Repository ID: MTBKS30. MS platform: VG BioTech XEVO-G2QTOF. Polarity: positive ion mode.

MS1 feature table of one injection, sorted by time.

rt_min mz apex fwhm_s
4.94 421.173 1.5e2 2
4.94 171.993 1.4e2 1
4.94 125.095 1.6e2 2
4.94 484.209 1.4e2 1
4.94 629.188 3.2e2 2
4.94 819.274 2.6e2 1
4.94 112.015 2.4e2 2
4.94 188.957 1.7e2 3
4.94 169.122 1.5e2 3
4.94 483.191 1.5e2 1
4.94 207.140 1.3e2 4
4.95 449.117 3.4e2 1
4.95 629.196 3.1e2 2
4.95 153.128 2.1e2 10
4.95 818.274 2.1e2 1
4.95 199.987 1.9e2 1
4.95 650.201 1.5e2 2
4.95 510.195 1.3e2 2
4.95 128.946 2.0e2 1
4.95 110.025 1.4e2 1
4.95 112.519 1.4e2 2
4.95 659.258 1.2e2 2
4.95 627.171 1.2e2 2
4.95 581.202 3.0e2 4
4.95 611.182 2.2e2 1
4.95 186.958 2.1e2 1
4.95 171.995 2.1e2 1
4.95 555.191 1.5e2 2
4.96 527.190 3.0e2 1
4.96 573.200 1.6e2 2
4.96 345.305 1.6e2 2
4.96 593.179 1.6e2 1
4.96 154.989 1.7e2 3
4.96 629.180 1.7e2 2
4.96 511.197 1.6e2 1
4.96 182.983 1.3e2 7
4.97 90.507 2.3e2 3
4.97 184.986 2.2e2 1
4.97 211.170 1.7e2 2
4.97 191.137 1.4e2 2
4.98 621.269 3.5e2 2
4.98 345.298 1.8e2 2
4.98 507.366 1.6e2 2
4.98 438.197 1.5e2 2
4.98 223.986 1.4e2 3
4.98 251.141 1.9e2 2
4.98 629.206 1.6e2 1
4.98 130.046 1.4e2 3
4.99 184.984 2.5e2 4
4.99 94.044 1.4e2 2
4.99 163.041 2.4e2 5
4.99 171.992 1.6e2 5
5.00 112.018 4.0e2 11
5.00 169.978 3.6e2 5
5.00 621.259 2.7e2 3
5.00 154.991 1.8e2 1
5.00 211.169 2.1e2 2
5.00 839.331 1.9e2 5
5.00 111.521 1.7e2 3
5.00 130.008 3.4e2 5
5.00 624.289 1.8e2 4
5.00 199.135 1.5e2 4
5.00 641.246 2.0e2 2
5.00 806.308 1.9e2 3
5.00 102.012 1.8e2 3
5.00 130.049 1.8e2 4
5.00 211.135 1.6e2 4
5.00 202.951 1.4e2 6
5.03 777.245 2.4e2 3
5.03 805.284 1.9e2 3
5.03 610.155 1.7e2 2
5.03 123.081 1.2e2 9
5.03 130.967 3.9e2 5
5.03 355.103 1.9e2 3
5.04 628.190 2.7e2 3
5.04 533.182 2.3e2 1
5.04 648.194 2.0e2 8
5.04 186.962 1.3e2 4
5.04 156.963 1.3e2 3
5.04 777.271 1.3e2 5
5.04 805.296 1.2e2 4
5.04 628.178 3.2e2 4
5.04 143.042 1.9e2 3
5.04 171.149 1.5e2 8
5.04 609.165 4.4e2 3
5.04 565.177 2.1e2 1
5.04 586.237 1.4e2 2
5.04 139.988 1.3e2 3
5.04 629.166 1.2e2 4
5.04 112.018 4.1e2 5
5.04 186.957 3.0e2 5
5.04 155.107 2.5e2 2
5.04 188.957 1.8e2 3
5.04 169.088 1.7e2 4
5.04 561.198 1.5e2 3
5.05 195.136 2.1e2 1
5.05 154.989 1.6e2 14
5.05 191.141 1.6e2 1
5.05 251.138 1.2e2 1
5.05 565.222 1.2e2 1
